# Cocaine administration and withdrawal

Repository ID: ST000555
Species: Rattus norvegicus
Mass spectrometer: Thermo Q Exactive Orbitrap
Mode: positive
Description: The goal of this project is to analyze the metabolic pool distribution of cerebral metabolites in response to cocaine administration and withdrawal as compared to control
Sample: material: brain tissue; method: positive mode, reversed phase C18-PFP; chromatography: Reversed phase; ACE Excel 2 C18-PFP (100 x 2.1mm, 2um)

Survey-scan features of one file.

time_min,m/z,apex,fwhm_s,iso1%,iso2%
2.74,722.3,5.4e4,3,-,-
2.74,367.0,5.0e4,2,-,-
2.74,802.1,5.0e4,2,-,-
2.74,387.1,4.1e4,3,-,-
2.74,735.6,3.9e4,3,-,-
2.74,663.4,3.8e4,1,-,-
2.74,904.0,3.8e4,2,-,-
2.74,230.2,3.7e4,4,-,-
2.74,343.8,1.4e5,2,-,-
2.74,367.8,1.1e5,2,-,-
2.74,724.1,1.0e5,3,-,-
2.74,350.9,9.7e4,3,-,-
2.74,156.2,8.8e4,2,-,-
2.74,348.0,7.0e4,3,21,-
2.74,466.4,6.7e4,3,-,-
2.74,330.9,6.7e4,2,-,-
2.74,346.0,5.1e4,2,-,-
2.74,317.0,5.1e4,2,-,-
2.74,989.7,5.0e4,1,-,-
2.74,467.4,4.7e4,2,-,-
2.74,369.9,4.3e4,2,-,-
2.74,701.3,3.8e4,3,-,-
2.74,680.1,3.7e4,6,-,-
2.74,851.4,3.6e4,3,-,-
2.74,748.1,3.6e4,4,-,-
2.74,511.9,3.3e4,3,-,-
2.75,231.2,4.4e4,4,-,-
2.75,349.9,4.3e4,3,-,-
2.75,948.0,4.3e4,4,-,-
2.75,958.0,4.2e4,3,-,-
2.75,288.4,3.7e4,4,-,-
2.75,862.0,3.4e4,2,-,-
2.76,865.6,9.3e4,2,40,-
2.76,719.3,4.8e4,4,-,-
2.76,259.9,4.1e4,2,-,-
2.76,233.2,3.5e4,4,-,-
2.76,893.4,3.4e4,4,-,-
2.76,682.9,3.4e4,3,-,-
2.76,503.5,1.3e5,3,-,-
2.76,438.0,1.1e5,3,-,-
2.76,994.6,7.3e4,4,-,-
2.76,692.7,5.2e4,2,-,-
2.76,863.6,4.7e4,4,-,-
2.76,464.5,4.4e4,2,-,-
2.76,718.8,4.3e4,3,-,-
2.76,915.1,3.9e4,2,-,-
2.76,696.6,3.8e4,3,-,-
2.76,907.1,3.7e4,3,-,-
2.76,961.8,3.4e4,2,-,-
2.77,543.5,7.8e4,2,56,-
2.77,554.6,7.6e4,1,-,-
2.77,814.7,7.3e4,4,-,-
2.77,672.7,6.0e4,2,-,-
2.77,720.7,5.5e4,4,58,-
2.77,661.7,5.5e4,2,-,-
2.77,577.1,5.3e4,2,-,-
2.77,407.3,4.7e4,3,-,-
2.77,705.0,4.3e4,6,-,-
2.77,152.2,4.3e4,5,-,-
2.77,749.2,4.2e4,4,-,-
2.77,716.2,3.9e4,2,-,-
2.77,527.4,3.9e4,4,-,-
2.77,714.7,3.6e4,3,-,-
2.77,553.6,3.5e4,2,-,-
2.77,586.1,3.4e4,3,-,-
2.78,652.4,1.3e5,2,49,-
2.78,836.9,1.1e5,4,-,-
2.78,149.1,1.0e5,8,-,-
2.78,618.6,9.3e4,2,-,-
2.78,824.1,5.5e4,4,-,-
2.78,644.8,3.3e4,10,-,-
2.78,573.7,3.3e4,5,-,-
2.78,495.2,1.2e5,2,-,-
2.78,816.1,7.3e4,4,-,-
2.78,562.1,4.3e4,2,-,-
2.78,267.3,4.0e4,4,-,-
2.78,730.5,3.3e4,3,-,-
2.79,495.7,1.5e5,3,-,-
2.79,744.0,8.4e4,4,-,-
2.79,594.7,6.9e4,3,-,-
2.79,661.0,5.0e4,2,-,-
2.79,655.0,4.0e4,3,-,-
2.79,373.1,3.8e4,4,-,-
2.79,396.8,3.4e4,2,-,-
2.79,492.8,3.3e4,3,-,-
2.80,824.6,1.0e5,3,59,-
2.80,301.3,6.2e4,2,-,-
2.80,323.3,4.8e4,2,-,-
2.80,334.2,4.3e4,2,-,-
2.80,734.9,3.5e4,4,-,-
2.80,238.2,1.4e5,2,24,-
2.80,240.2,5.7e4,2,-,-
2.80,780.1,5.5e4,3,-,-
2.80,800.5,5.2e4,3,-,-
2.80,990.0,4.1e4,5,-,-
2.80,765.7,3.6e4,5,-,-
2.80,898.1,3.6e4,2,-,-
2.80,908.2,3.6e4,4,-,-
2.80,848.7,3.5e4,5,-,-
2.80,620.8,3.4e4,2,-,-
2.81,742.8,1.2e5,2,-,-
2.81,564.0,8.4e4,2,-,-
2.81,630.0,5.7e4,4,53,-
2.81,928.3,5.4e4,4,-,-
2.81,697.5,5.1e4,4,-,-
2.82,178.1,1.1e5,2,-,-
2.82,656.4,9.3e4,3,-,-
2.82,536.1,8.1e4,5,42,-
2.82,161.1,7.7e4,2,-,-
2.82,860.3,6.7e4,3,-,-
2.82,622.5,5.7e4,1,-,-
2.82,628.6,5.4e4,6,-,-
2.82,619.4,5.4e4,2,56,-
2.82,745.4,5.2e4,4,62,-
2.82,714.2,5.0e4,2,-,-
2.82,769.1,4.9e4,4,-,-
2.82,321.4,4.2e4,3,-,-
2.82,743.4,3.8e4,7,-,-
2.82,872.6,3.8e4,5,-,-
2.82,772.4,3.8e4,2,-,-
2.82,763.4,3.3e4,5,-,-
2.82,563.6,1.5e5,3,-,-
2.82,739.3,1.4e5,3,-,-
2.82,751.1,1.0e5,3,-,-
2.82,969.6,9.8e4,6,-,-
2.82,451.1,6.9e4,2,-,-
2.82,869.6,6.7e4,4,31,-
2.82,371.2,6.0e4,3,-,-
2.82,664.4,5.0e4,1,-,-
2.82,393.0,5.0e4,2,-,-
2.82,982.1,5.0e4,2,-,-
2.82,521.9,4.9e4,4,-,-
2.82,665.3,4.5e4,4,-,-
2.82,621.2,4.1e4,3,-,-
2.82,763.9,4.1e4,3,60,-
2.82,979.5,3.9e4,2,-,-
2.82,602.7,3.9e4,4,-,-
2.82,974.9,3.5e4,6,-,-
2.82,792.0,3.4e4,7,-,-
2.82,394.3,3.3e4,2,-,-
2.83,492.2,1.4e5,3,-,-
2.83,655.5,1.2e5,3,-,-
2.83,647.9,8.8e4,3,-,-
2.83,486.3,6.2e4,4,-,-
2.83,693.5,5.5e4,5,-,-
2.83,882.3,5.2e4,3,-,-
2.83,874.0,4.9e4,3,-,-
2.83,600.5,4.8e4,2,-,-
2.83,257.2,4.3e4,3,-,-
2.84,545.8,1.2e5,2,-,-
2.84,605.2,9.1e4,4,24,-
2.84,980.7,6.9e4,4,-,-
2.84,430.3,5.3e4,2,-,-
2.84,212.1,4.4e4,6,-,-
2.84,393.5,4.2e4,3,-,-
2.84,843.0,4.0e4,4,-,-
2.84,804.7,3.8e4,2,-,-
2.84,663.1,3.8e4,2,-,-
2.84,574.8,9.7e4,3,-,-
2.84,454.3,8.0e4,3,-,-
2.84,532.3,6.5e4,5,-,-
2.84,950.1,6.4e4,2,-,-
2.84,340.3,6.4e4,2,-,-
2.84,897.2,6.2e4,5,-,-
2.84,733.6,6.1e4,2,-,-
2.84,768.5,5.9e4,4,-,-
2.84,667.3,5.6e4,2,44,-
2.84,561.2,5.4e4,8,-,-
2.84,440.5,5.0e4,2,-,-
2.84,488.4,4.6e4,4,-,-
2.84,617.9,4.2e4,6,-,-
2.84,695.6,3.9e4,4,-,-
2.84,982.9,3.6e4,4,-,-
2.84,408.3,3.3e4,4,-,-
2.85,524.0,9.1e4,2,-,-
2.85,610.1,8.8e4,3,-,-
2.85,896.7,8.1e4,3,-,-
2.85,190.2,7.1e4,2,-,-
2.85,762.0,6.2e4,3,-,-
2.85,216.0,5.3e4,3,-,-
2.85,971.6,4.8e4,5,-,-
2.85,194.1,4.7e4,5,-,-
2.85,683.8,4.0e4,6,-,-
2.85,588.8,3.8e4,5,-,-
2.85,772.0,3.4e4,7,-,-
2.85,511.9,3.3e4,3,-,-
2.86,131.3,6.0e4,7,-,-
2.86,636.2,5.7e4,2,-,-
2.86,868.1,4.8e4,4,-,-
2.86,836.1,4.6e4,3,-,-
2.86,978.5,4.0e4,4,-,-
2.86,532.6,9.5e4,2,-,-
2.86,271.1,8.2e4,2,17,-
2.86,509.0,7.2e4,3,-,-
2.86,797.0,7.0e4,2,-,-
2.86,339.3,6.4e4,4,-,-
2.86,660.8,6.0e4,4,-,-
2.86,852.7,5.3e4,4,-,-
2.86,333.3,4.3e4,3,-,-
2.86,738.3,4.3e4,6,-,-
